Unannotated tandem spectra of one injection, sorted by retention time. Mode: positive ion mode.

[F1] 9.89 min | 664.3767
mz <- c(142.9363, 149.0946, 174.9479, 216.1419, 226.9510, 252.2097, 252.8675, 277.1461, 277.7328, 288.9188, 301.2131, 357.1471, 362.9337, 394.8827, 410.4021, 413.2794, 428.0861, 430.9145, 449.2846, 450.2933, 459.8752, 475.3023, 476.3018, 477.3062, 527.8369, 528.9485, 556.8660, 566.7955, 582.8942, 601.1978, 609.3940, 656.3931, 660.4525, 661.4241, 661.4820, 662.4921)
intensity <- c(37, 39, 30, 30, 30, 29, 35, 35, 30, 40, 30, 31, 39, 31, 32, 31, 32, 40, 99, 37, 33, 100, 42, 30, 32, 29, 36, 29, 42, 45, 29, 35, 30, 50, 33, 39)

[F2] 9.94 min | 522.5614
mz <- c(151.1138, 177.1080, 184.8952, 189.0653, 225.9203, 239.1413, 244.9217, 270.3166, 271.3212, 320.8626, 332.7128, 357.1289, 360.2875, 388.8458, 388.8892, 389.8531, 390.8710, 392.1258, 441.3855, 445.4127, 453.8694, 454.8579, 455.8601, 457.0847, 472.0069, 473.8289, 478.7324, 481.3748, 485.2775, 488.3371, 489.8432, 494.3551, 499.1944, 516.1074, 519.3268, 520.5771)
intensity <- c(48, 50, 65, 40, 38, 43, 42, 66, 48, 79, 42, 41, 38, 41, 46, 56, 38, 52, 42, 38, 39, 43, 40, 39, 39, 50, 38, 39, 46, 78, 52, 44, 36, 42, 54, 100)

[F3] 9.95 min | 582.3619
mz <- c(128.9538, 129.9864, 160.9745, 171.1157, 198.9999, 200.8571, 214.1136, 226.9458, 237.8873, 254.1830, 269.1673, 269.2784, 298.2575, 313.2688, 377.9122, 379.9266, 380.9242, 398.9016, 410.3303, 442.8740, 450.3910, 454.3826, 478.5496, 494.5188, 511.3395, 543.1594, 550.3536, 567.3937, 568.3185, 580.3707)
intensity <- c(66, 72, 98, 68, 85, 77, 85, 60, 96, 81, 74, 66, 100, 77, 77, 85, 79, 85, 72, 75, 85, 92, 96, 79, 87, 79, 96, 79, 77, 70)

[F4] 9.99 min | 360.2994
mz <- c(147.0897, 158.9651, 178.8871, 202.8761, 209.0767, 226.9514, 227.9557, 249.0408, 267.2348, 289.1312, 291.9536, 299.2380, 314.8526, 340.3541, 341.3167, 357.3886, 358.1528, 358.3826)
intensity <- c(23, 54, 28, 25, 25, 100, 22, 26, 22, 33, 22, 22, 25, 21, 35, 23, 42, 33)

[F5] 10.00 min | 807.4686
mz <- c(158.9683, 167.1148, 226.9512, 294.9365, 301.1403, 302.1454, 303.1512, 313.2725, 332.2014, 338.3561, 360.3217, 361.1988, 362.9263, 389.3212, 390.7794, 397.1350, 411.0847, 413.2654, 414.2699, 415.2683, 419.3411, 420.8993, 454.2938, 464.9044, 469.3260, 473.3313, 495.2540, 569.3393, 592.3462, 678.4609, 734.5264, 763.4570, 804.0585, 804.5247, 804.5704, 805.5437)
intensity <- c(4, 4, 7, 4, 13, 4, 4, 4, 4, 4, 4, 7, 4, 4, 5, 4, 4, 100, 29, 9, 4, 4, 6, 4, 6, 6, 4, 4, 4, 4, 4, 4, 4, 4, 5, 5)

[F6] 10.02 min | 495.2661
mz <- c(90.9751, 158.9635, 162.1275, 170.8368, 202.8555, 210.1103, 226.9499, 242.2776, 243.2854, 249.0744, 270.3268, 279.7327, 288.9240, 360.3223, 361.3184, 362.9203, 416.0653, 416.2846, 424.9003, 430.9167, 437.3919, 450.7910, 452.8130, 463.4063, 465.7656, 471.3183, 480.1297, 489.5511, 492.2982, 492.5543, 492.9828, 493.3264, 493.4867, 493.5523)
intensity <- c(19, 62, 22, 28, 24, 22, 100, 22, 22, 20, 23, 28, 21, 74, 21, 21, 18, 20, 21, 26, 21, 22, 20, 19, 19, 21, 22, 27, 20, 20, 19, 23, 19, 25)

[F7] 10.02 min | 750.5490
mz <- c(301.1414, 413.2652, 414.2682, 415.2757, 709.3773, 710.3794, 711.3766)
intensity <- c(7, 100, 22, 5, 15, 6, 8)

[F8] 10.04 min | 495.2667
mz <- c(47.0622, 129.1166, 133.1044, 156.1408, 158.9621, 172.9980, 202.0945, 206.9813, 220.9349, 226.9541, 274.2554, 281.0934, 288.9147, 294.9474, 295.1758, 297.2961, 308.3291, 349.2116, 357.1479, 360.3237, 361.3272, 362.9355, 363.2440, 412.1425, 447.7807, 470.8146, 471.9985, 492.5469, 493.1923, 493.5334)
intensity <- c(20, 17, 18, 28, 40, 23, 24, 18, 21, 100, 22, 24, 18, 25, 23, 20, 22, 20, 30, 48, 18, 29, 19, 23, 27, 19, 17, 30, 20, 19)

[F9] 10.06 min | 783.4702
mz <- c(106.9472, 158.9629, 179.1138, 200.9592, 201.0424, 226.9543, 237.1140, 239.2417, 272.1902, 294.2540, 294.9303, 301.0884, 315.1096, 329.2380, 374.1159, 377.2701, 385.1829, 393.2907, 413.2593, 429.1742, 430.9037, 445.1874, 451.3997, 471.2188, 497.3133, 514.8769, 569.3339, 570.3412, 583.3281, 611.3679, 612.3776, 639.4085, 765.5278, 779.5228, 780.5528, 781.5222)
intensity <- c(29, 26, 29, 30, 31, 46, 29, 26, 30, 37, 28, 64, 52, 31, 36, 45, 100, 27, 38, 39, 30, 38, 28, 38, 84, 40, 74, 34, 28, 35, 35, 43, 61, 37, 40, 33)

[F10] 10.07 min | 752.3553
mz <- c(164.1008, 200.9592, 219.0610, 226.9519, 242.0901, 254.2091, 287.1893, 301.1401, 302.1512, 360.3296, 362.9148, 382.2081, 387.2241, 413.2674, 413.9393, 414.2738, 415.2811, 419.2360, 430.9132, 447.1460, 465.2230, 472.9166, 479.3741, 538.3617, 639.2906, 646.7949, 693.3568, 694.3544, 695.3412, 709.0413, 709.3831, 710.3837, 711.3812, 712.3832, 713.3929, 714.5633)
intensity <- c(5, 4, 6, 11, 5, 4, 4, 8, 4, 14, 4, 4, 5, 83, 5, 18, 6, 4, 5, 4, 4, 5, 5, 6, 4, 4, 20, 10, 7, 5, 100, 39, 49, 8, 8, 5)

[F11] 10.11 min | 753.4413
mz <- c(158.9628, 173.1307, 215.0720, 231.2118, 243.1456, 298.1911, 301.1366, 311.9271, 413.2657, 430.9051, 447.9136, 475.2665, 485.8896, 488.1911, 514.6190, 523.2294, 553.3865, 589.4814, 590.5142, 605.6257, 649.1666, 653.3195, 687.8990, 688.0243, 693.3603, 709.3794, 709.5009, 710.3833, 710.5024, 711.3787, 712.3824, 712.4816, 713.3802, 738.5145, 750.4934, 750.5882)
intensity <- c(6, 7, 6, 7, 6, 6, 6, 7, 56, 8, 6, 6, 6, 7, 6, 7, 6, 7, 7, 7, 8, 7, 7, 6, 12, 100, 25, 56, 9, 59, 39, 8, 13, 6, 8, 7)

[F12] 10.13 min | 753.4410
mz <- c(362.9340, 413.2641, 414.2689, 693.3491, 709.3812, 709.4991, 710.3825, 710.4998, 711.3796, 712.3843, 713.3846, 751.5204)
intensity <- c(8, 47, 14, 11, 100, 36, 59, 23, 88, 28, 11, 13)

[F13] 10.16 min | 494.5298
mz <- c(54.8956, 142.1260, 158.9705, 226.9520, 242.2841, 252.8705, 274.8052, 280.2290, 292.9089, 294.9356, 343.1896, 360.3229, 366.7903, 375.2310, 381.2962, 409.7852, 427.7934, 453.7920, 464.6755, 477.4518, 491.2745, 492.5462)
intensity <- c(47, 43, 44, 100, 62, 34, 37, 48, 44, 38, 38, 42, 42, 33, 40, 39, 38, 62, 35, 46, 52, 75)

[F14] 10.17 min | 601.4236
mz <- c(117.0751, 150.1364, 158.9590, 159.9707, 173.1309, 191.0182, 226.9499, 226.9739, 245.1827, 263.1247, 264.1328, 273.2075, 287.2519, 297.1579, 320.9297, 332.0480, 343.2118, 399.8073, 430.9192, 438.3582, 520.0923, 526.1415, 533.2685, 534.2248, 535.8314, 557.4104, 562.3359, 583.5233, 593.8541, 596.1283, 597.0178, 597.8448, 598.4045, 598.8817, 599.3004, 599.8658)
intensity <- c(27, 19, 20, 23, 18, 21, 19, 18, 16, 100, 15, 18, 25, 19, 18, 17, 18, 16, 18, 17, 18, 16, 18, 26, 18, 17, 18, 18, 22, 18, 18, 19, 17, 19, 21, 16)

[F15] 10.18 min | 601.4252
mz <- c(158.9612, 165.1647, 209.0846, 225.1724, 226.9482, 263.1269, 265.1368, 292.2246, 294.9442, 313.2608, 319.2561, 321.2362, 349.0951, 357.3422, 362.8445, 362.9258, 363.9257, 376.2107, 383.1403, 395.0225, 400.8584, 416.8573, 419.2132, 420.7957, 429.4372, 430.9214, 487.0268, 489.7757, 512.3015, 523.2896, 531.0325, 586.4641, 598.4052, 599.3914, 599.4487, 599.5269)
intensity <- c(27, 28, 26, 30, 27, 100, 31, 31, 31, 28, 30, 27, 28, 32, 28, 74, 37, 28, 31, 28, 26, 25, 30, 26, 27, 25, 30, 29, 26, 39, 29, 28, 74, 47, 35, 29)

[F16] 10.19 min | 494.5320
mz <- c(156.9420, 158.9607, 224.1582, 226.9544, 234.8087, 238.0401, 254.2647, 273.7965, 273.8492, 294.9389, 311.0387, 320.9082, 360.3210, 361.3411, 362.9328, 371.1748, 381.0474, 392.7791, 437.2296, 461.4078, 489.8197, 492.2938, 492.5479)
intensity <- c(48, 77, 45, 100, 43, 51, 44, 44, 44, 38, 39, 44, 34, 67, 44, 44, 46, 53, 47, 46, 37, 59, 33)

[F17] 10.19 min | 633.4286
mz <- c(158.9648, 172.1111, 214.1363, 215.7702, 226.8029, 226.9478, 227.9523, 228.9901, 244.2922, 269.8918, 281.2125, 295.9377, 299.1095, 341.3706, 351.3297, 352.1807, 362.9287, 370.2705, 405.2493, 424.9003, 430.9123, 431.9223, 464.8340, 495.3054, 495.5756, 498.9039, 498.9884, 520.3871, 521.2819, 563.3603, 566.4632, 566.8857, 598.9058, 614.6663, 630.4365, 631.4525)
intensity <- c(46, 20, 21, 25, 21, 55, 20, 21, 21, 21, 23, 24, 19, 27, 21, 22, 100, 19, 22, 20, 34, 21, 29, 20, 19, 20, 19, 22, 24, 24, 21, 21, 20, 20, 20, 70)

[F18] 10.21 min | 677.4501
mz <- c(109.0999, 127.1430, 158.9639, 171.9312, 198.0461, 200.9582, 215.0840, 223.0336, 226.9516, 252.2001, 259.2457, 270.9524, 287.1441, 294.3209, 294.9426, 321.3221, 338.3003, 338.3408, 339.3448, 360.3245, 371.1599, 391.2742, 428.3289, 469.3808, 518.2379, 540.8185, 564.5187, 633.3837, 642.4135, 645.9063, 673.5331, 674.3443, 674.4346, 674.4879, 675.4761, 675.5386)
intensity <- c(14, 15, 26, 16, 15, 17, 28, 15, 14, 14, 21, 14, 17, 15, 14, 15, 15, 100, 15, 15, 20, 15, 14, 18, 19, 15, 15, 15, 20, 16, 21, 15, 14, 44, 35, 19)

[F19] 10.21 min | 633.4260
mz <- c(155.0654, 158.9642, 169.2099, 171.0581, 226.9521, 232.9038, 236.9516, 246.1248, 280.8991, 296.1126, 297.2420, 319.0964, 338.3478, 350.1224, 355.0476, 357.1056, 362.9273, 371.1215, 381.1992, 421.3924, 430.9091, 468.3922, 491.3497, 491.9940, 498.9010, 499.8561, 544.4205, 564.4619, 567.8951, 596.4202, 614.4596, 630.3571, 630.3971, 630.5520, 631.4097, 631.4548)
intensity <- c(32, 68, 42, 26, 90, 27, 30, 32, 27, 30, 26, 29, 26, 23, 28, 23, 71, 27, 25, 25, 100, 30, 23, 26, 29, 33, 28, 34, 26, 40, 24, 28, 26, 46, 30, 60)

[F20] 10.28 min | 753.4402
mz <- c(141.0534, 155.1474, 226.9502, 280.8927, 315.1628, 317.0523, 347.1871, 348.8987, 371.1640, 389.8862, 394.8770, 413.2665, 419.3037, 492.8821, 498.3982, 557.3549, 575.0795, 618.7299, 648.4079, 653.3196, 657.3219, 674.3863, 688.7623, 693.3491, 695.3562, 708.3710, 709.3806, 709.4832, 710.3845, 710.5065, 710.8892, 711.3806, 712.3800, 750.4162, 750.6321, 750.9152)
intensity <- c(5, 7, 6, 5, 6, 6, 5, 6, 5, 5, 5, 15, 5, 6, 5, 6, 5, 5, 7, 8, 6, 5, 5, 13, 14, 6, 100, 10, 50, 9, 8, 85, 50, 5, 5, 6)

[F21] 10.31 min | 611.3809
mz <- c(117.0922, 158.9602, 173.1752, 180.8988, 184.8928, 200.9536, 202.8666, 226.9480, 268.9899, 277.1024, 277.1521, 278.1370, 282.3045, 298.2597, 306.2449, 311.2911, 339.0394, 359.2019, 386.2664, 404.9564, 423.2687, 454.8517, 496.5812, 561.3586, 565.7476, 571.3708, 575.3641, 576.2524, 578.3228, 582.3884, 592.7115, 604.4114, 609.0684, 609.4069, 609.4451, 609.5253)
intensity <- c(75, 69, 85, 68, 58, 61, 58, 100, 59, 58, 92, 55, 56, 66, 59, 56, 59, 56, 73, 72, 73, 65, 58, 56, 56, 76, 58, 56, 69, 59, 56, 79, 58, 85, 56, 55)

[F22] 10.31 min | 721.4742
mz <- c(106.9465, 178.1098, 218.9269, 226.9501, 242.9283, 259.1301, 261.0976, 286.9614, 317.9024, 330.9315, 331.1741, 347.1935, 366.3020, 381.2024, 385.2384, 396.3997, 412.8480, 446.8989, 447.9028, 453.7997, 460.7577, 467.5492, 514.8807, 549.3153, 549.3573, 550.3979, 602.4462, 640.9578, 650.6579, 652.4206, 658.4735, 675.1907, 703.9583, 717.9724, 719.5188, 719.8194)
intensity <- c(61, 83, 66, 56, 54, 54, 59, 56, 63, 63, 56, 62, 61, 51, 72, 52, 51, 61, 100, 52, 63, 72, 76, 58, 76, 63, 51, 52, 70, 82, 55, 51, 69, 63, 100, 62)

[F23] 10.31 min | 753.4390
mz <- c(128.9533, 161.1330, 193.1693, 201.0396, 226.9469, 232.9094, 243.9530, 273.0722, 314.0570, 352.3895, 386.1921, 389.8536, 490.1892, 500.0375, 504.7122, 515.2646, 523.2005, 548.8397, 653.3099, 654.7253, 655.5404, 683.8542, 693.3441, 694.3516, 695.3452, 709.3788, 709.4935, 710.3803, 710.4816, 711.3776, 712.3823, 713.3742, 749.5170, 749.5992, 751.3929, 751.4899)
intensity <- c(6, 6, 5, 8, 11, 6, 6, 5, 5, 7, 6, 7, 5, 6, 5, 6, 6, 6, 5, 7, 6, 5, 8, 9, 13, 97, 8, 71, 7, 100, 42, 20, 7, 5, 5, 7)

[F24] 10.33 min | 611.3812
mz <- c(159.0010, 211.8424, 216.9716, 226.9911, 231.2328, 272.2518, 277.1935, 291.2825, 320.9352, 360.4105, 421.3612, 473.0139, 476.4686, 479.0876, 480.1512, 485.4297, 486.4607, 506.6709, 536.9291, 541.5139, 573.4762, 578.4970, 584.9820, 591.6440, 605.1645, 608.5452, 609.0612, 609.2111, 609.4710, 609.5271, 609.5774)
intensity <- c(37, 34, 37, 55, 35, 39, 31, 43, 35, 30, 39, 30, 33, 34, 36, 31, 41, 30, 35, 37, 49, 39, 32, 37, 34, 33, 82, 72, 35, 31, 100)

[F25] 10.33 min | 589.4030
mz <- c(127.0728, 142.9688, 161.1654, 164.9536, 182.9367, 184.9243, 186.1298, 210.9673, 249.2080, 249.2363, 251.9395, 258.2367, 259.2580, 270.2489, 289.3596, 291.2961, 308.9622, 337.2267, 346.9065, 377.2742, 386.9421, 391.2883, 413.2742, 422.9724, 432.9778, 457.3316, 490.3976, 518.3815, 528.3349, 531.9736, 549.9342, 553.4825, 554.0211, 586.4560, 587.4107, 587.5570)
intensity <- c(50, 46, 44, 67, 42, 69, 51, 40, 47, 51, 40, 48, 59, 40, 44, 52, 42, 45, 40, 55, 50, 40, 55, 46, 51, 40, 47, 40, 42, 44, 43, 46, 48, 58, 44, 100)

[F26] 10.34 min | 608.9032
mz <- c(136.1036, 142.9701, 158.9937, 173.1852, 185.1806, 200.9922, 226.9983, 272.2526, 298.2980, 313.3120, 327.2311, 363.0034, 376.9379, 382.4022, 388.9258, 415.6811, 417.4604, 429.3657, 431.0004, 456.9146, 473.9261, 475.2269, 496.4279, 541.9355, 552.5885, 576.5131, 591.6392, 592.6950, 601.0635, 603.6133, 605.6420, 606.7372, 606.7960)
intensity <- c(39, 85, 51, 43, 65, 49, 70, 55, 48, 47, 48, 100, 43, 52, 69, 41, 40, 47, 43, 42, 45, 54, 55, 48, 44, 40, 46, 40, 49, 48, 45, 41, 46)

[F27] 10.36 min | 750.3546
mz <- c(227.0441, 228.0473, 243.0205, 274.2896, 283.3399, 301.0205, 331.2907, 363.0678, 363.1171, 431.0821, 444.4212, 499.5745, 508.7858, 526.0456, 562.6126, 631.7145, 633.6371, 641.0645, 653.5908, 680.7081, 693.6335, 694.6314, 708.4106, 709.2851, 709.6740, 709.9990, 710.1332, 710.6762, 710.8763, 711.6750, 712.6742, 713.6776, 734.8300, 747.7386, 748.7519, 748.8508)
intensity <- c(9, 4, 3, 3, 3, 3, 4, 3, 4, 4, 5, 3, 5, 3, 4, 4, 4, 4, 4, 3, 5, 7, 5, 4, 100, 4, 6, 47, 4, 37, 23, 6, 3, 3, 4, 3)

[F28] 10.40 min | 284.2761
mz <- c(109.1411, 138.9683, 148.0580, 171.2151, 185.1893, 241.9541, 245.9853, 261.9954, 263.7898, 263.9968, 284.2753)
intensity <- c(66, 59, 85, 75, 69, 64, 67, 61, 100, 75, 59)

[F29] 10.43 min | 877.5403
mz <- c(111.0919, 141.1047, 151.9726, 215.2754, 227.0486, 228.2411, 241.2011, 285.2448, 301.2492, 325.3354, 329.2967, 332.3324, 345.2961, 361.3399, 363.0674, 363.3595, 370.3938, 373.3648, 374.3424, 405.4097, 413.4231, 417.3821, 431.4584, 449.0022, 475.4984, 492.5082, 519.5447, 563.5822, 635.6383, 663.6786, 705.7439, 736.7458, 776.8220, 861.9290, 875.0035, 875.8819)
intensity <- c(36, 39, 37, 41, 100, 67, 70, 50, 54, 81, 83, 40, 46, 38, 36, 39, 36, 41, 40, 39, 41, 53, 66, 39, 39, 37, 49, 90, 47, 49, 46, 44, 51, 41, 52, 37)

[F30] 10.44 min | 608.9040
mz <- c(119.1379, 120.1307, 143.0050, 158.9738, 173.2002, 173.2238, 175.2021, 181.1269, 201.0327, 206.2311, 227.0531, 228.0200, 243.7811, 263.2404, 269.9778, 272.3050, 280.2820, 402.0940, 405.0891, 437.1491, 454.0822, 478.0069, 492.9402, 523.4922, 541.1307, 565.0603, 577.4584, 588.6138, 591.7328, 605.6637, 606.6820, 607.1274)
intensity <- c(35, 35, 38, 40, 36, 43, 42, 33, 60, 38, 85, 38, 41, 33, 36, 38, 43, 33, 46, 43, 35, 35, 51, 38, 35, 39, 43, 35, 33, 100, 36, 35)

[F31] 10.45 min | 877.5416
mz <- c(159.0305, 175.0152, 198.1638, 213.1562, 213.1963, 218.2207, 257.2022, 259.2126, 273.2915, 285.2494, 301.2552, 302.2788, 329.2927, 329.3623, 330.3083, 337.0704, 357.2614, 373.3334, 376.4021, 389.3346, 403.4125, 429.4324, 431.0919, 447.4615, 475.5009, 492.5010, 494.5284, 519.5472, 537.1747, 635.6371, 636.6481, 705.7421, 761.8188, 859.9454, 874.0348, 874.3162)
intensity <- c(40, 42, 40, 72, 45, 50, 43, 46, 56, 80, 42, 45, 100, 42, 45, 46, 41, 42, 42, 57, 44, 41, 90, 58, 52, 49, 43, 48, 41, 64, 43, 44, 48, 48, 43, 44)

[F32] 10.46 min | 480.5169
mz <- c(175.2023, 277.0557, 301.1067, 320.1365, 343.3582, 394.4118, 404.1565, 408.3865, 441.4657, 442.4741, 478.5688)
intensity <- c(61, 58, 50, 50, 76, 56, 49, 64, 100, 53, 54)

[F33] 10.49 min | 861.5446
mz <- c(159.0288, 164.9920, 184.1481, 227.0429, 229.0525, 234.9891, 243.0300, 254.9903, 282.1886, 287.3143, 295.0599, 301.0225, 302.2860, 407.1237, 437.0500, 473.0940, 494.3608, 505.5140, 519.2518, 547.2798, 562.4194, 581.5857, 583.6080, 593.0614, 600.0088, 609.5199, 703.7135, 726.2867, 778.4705, 793.8701, 795.3052, 797.8853, 800.7653, 823.2265, 847.2204, 857.9263)
intensity <- c(35, 45, 37, 100, 32, 34, 40, 38, 38, 35, 34, 48, 37, 33, 41, 36, 45, 37, 32, 36, 39, 43, 33, 58, 33, 37, 35, 32, 46, 87, 35, 35, 33, 41, 34, 55)

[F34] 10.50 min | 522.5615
mz <- c(99.0821, 115.1245, 142.9981, 143.9958, 146.1835, 184.9675, 209.9955, 227.0440, 252.9770, 273.7454, 320.9872, 359.0503, 363.0671, 371.3365, 387.0182, 389.0130, 390.1495, 453.3526, 455.3751, 457.0133, 457.0559, 457.5525, 489.9948, 490.4990, 491.9637, 495.5375, 495.8079, 518.7719, 519.5227, 519.5544, 520.0309, 520.5440, 520.8004)
intensity <- c(19, 20, 100, 15, 16, 30, 14, 21, 16, 17, 34, 14, 15, 15, 18, 33, 19, 27, 15, 15, 18, 25, 16, 14, 16, 14, 15, 17, 16, 20, 14, 18, 21)

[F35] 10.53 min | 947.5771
mz <- c(159.0312, 164.9849, 201.0327, 204.1264, 217.0250, 227.0441, 228.0556, 233.0024, 252.9781, 301.3270, 319.0041, 339.0920, 363.0701, 371.3130, 406.0063, 414.2174, 431.0800, 448.0907, 451.5060, 465.4084, 473.1051, 494.7689, 499.1280, 593.0397, 610.0484, 635.1341, 677.0443, 703.7115, 738.0469, 828.9673, 833.7367, 851.9805, 852.1432, 861.9213, 877.9825, 924.0114)
intensity <- c(72, 55, 72, 61, 67, 100, 82, 57, 52, 54, 70, 58, 70, 67, 61, 64, 72, 61, 54, 52, 58, 91, 61, 60, 58, 70, 54, 64, 58, 60, 61, 64, 70, 55, 55, 54)

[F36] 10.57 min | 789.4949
mz <- c(90.9999, 164.9563, 190.1650, 197.1178, 226.9985, 228.2044, 244.1256, 273.1955, 277.2051, 284.8880, 285.1932, 287.1713, 298.8108, 310.9985, 313.3441, 329.2277, 330.2231, 362.2838, 362.9981, 407.9390, 426.9776, 430.9917, 431.2407, 447.9955, 475.4001, 497.3947, 499.0150, 584.0135, 588.1740, 651.9997, 673.9733, 737.6423, 742.5154, 757.2255, 786.7987, 787.7037)
intensity <- c(33, 40, 31, 33, 100, 40, 33, 33, 44, 34, 53, 32, 37, 33, 35, 85, 39, 33, 39, 37, 33, 49, 33, 47, 59, 39, 77, 36, 31, 34, 39, 33, 40, 34, 34, 39)

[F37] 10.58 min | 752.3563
mz <- c(174.9764, 201.0114, 226.9959, 242.9826, 260.1886, 294.9938, 306.2607, 315.1258, 363.0045, 419.4682, 430.9951, 441.4975, 477.5604, 521.3593, 523.3334, 546.3516, 549.4217, 552.9636, 588.5843, 610.6221, 651.1250, 654.4609, 684.5502, 693.4922, 694.4899, 696.4763, 709.5278, 709.6185, 710.5295, 711.5258, 712.5322, 713.5433, 749.5934, 749.6710, 749.9206, 750.6704)
intensity <- c(5, 5, 6, 6, 6, 5, 5, 5, 7, 5, 5, 5, 5, 6, 6, 5, 5, 5, 5, 5, 5, 5, 5, 5, 6, 5, 100, 5, 35, 59, 22, 9, 5, 14, 6, 12)

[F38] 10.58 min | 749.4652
mz <- c(149.1232, 158.9988, 172.0166, 242.1239, 279.0693, 289.1738, 290.1460, 330.3135, 336.9116, 363.0007, 392.9245, 431.0712, 447.2413, 479.3715, 480.4353, 489.9223, 491.3734, 531.4373, 556.8316, 567.0146, 680.5982, 688.3882, 693.4951, 694.4932, 695.4937, 701.8743, 709.0480, 709.5276, 710.5267, 711.5267, 712.5343, 713.5281, 725.6691, 746.6509, 747.0104, 747.6683)
intensity <- c(5, 12, 6, 6, 7, 6, 6, 6, 6, 7, 6, 5, 5, 6, 7, 5, 5, 5, 5, 5, 6, 5, 13, 5, 5, 5, 5, 100, 63, 50, 22, 10, 5, 5, 5, 7)

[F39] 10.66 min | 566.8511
mz <- c(140.9897, 142.9427, 158.9157, 158.9645, 226.9517, 227.9439, 228.9624, 268.3008, 277.1764, 281.1299, 282.3140, 290.1640, 294.9407, 320.8734, 344.7850, 362.9275, 362.9706, 363.9336, 371.1605, 430.9124, 431.9081, 432.9096, 433.0007, 451.9000, 467.5424, 488.7777, 500.5113, 523.2344, 523.2936, 527.2627, 528.3087, 529.3088, 530.4792, 530.5526, 563.4031, 565.2859)
intensity <- c(9, 13, 8, 24, 100, 10, 8, 9, 8, 9, 9, 15, 19, 9, 8, 41, 9, 19, 8, 39, 30, 8, 11, 9, 9, 9, 10, 9, 16, 11, 8, 12, 9, 8, 13, 9)

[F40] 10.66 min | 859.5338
mz <- c(73.8942, 158.9663, 160.0819, 164.9197, 166.1487, 184.8908, 200.9586, 226.9519, 362.9355, 373.7492, 378.2836, 426.4207, 437.2075, 438.4925, 442.1676, 442.8667, 456.8444, 467.2579, 515.9083, 517.5233, 524.8289, 540.7732, 566.8878, 592.9028, 634.8532, 720.5852, 776.8215, 790.5321, 793.5846, 795.7684, 796.7685, 810.7986, 855.5562, 856.0386, 856.2075, 856.6411)
intensity <- c(37, 47, 39, 40, 43, 35, 40, 100, 58, 39, 36, 34, 37, 38, 35, 34, 41, 36, 39, 37, 47, 34, 54, 39, 43, 35, 37, 40, 39, 52, 39, 39, 41, 43, 41, 34)

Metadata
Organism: Cyanobacteria
Instrument: maXis
Preparation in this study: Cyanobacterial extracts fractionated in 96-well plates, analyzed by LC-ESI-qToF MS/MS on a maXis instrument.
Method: LC-ESI-qToF MS/MS, maXis
Data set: Cyanobacteria
MassIVE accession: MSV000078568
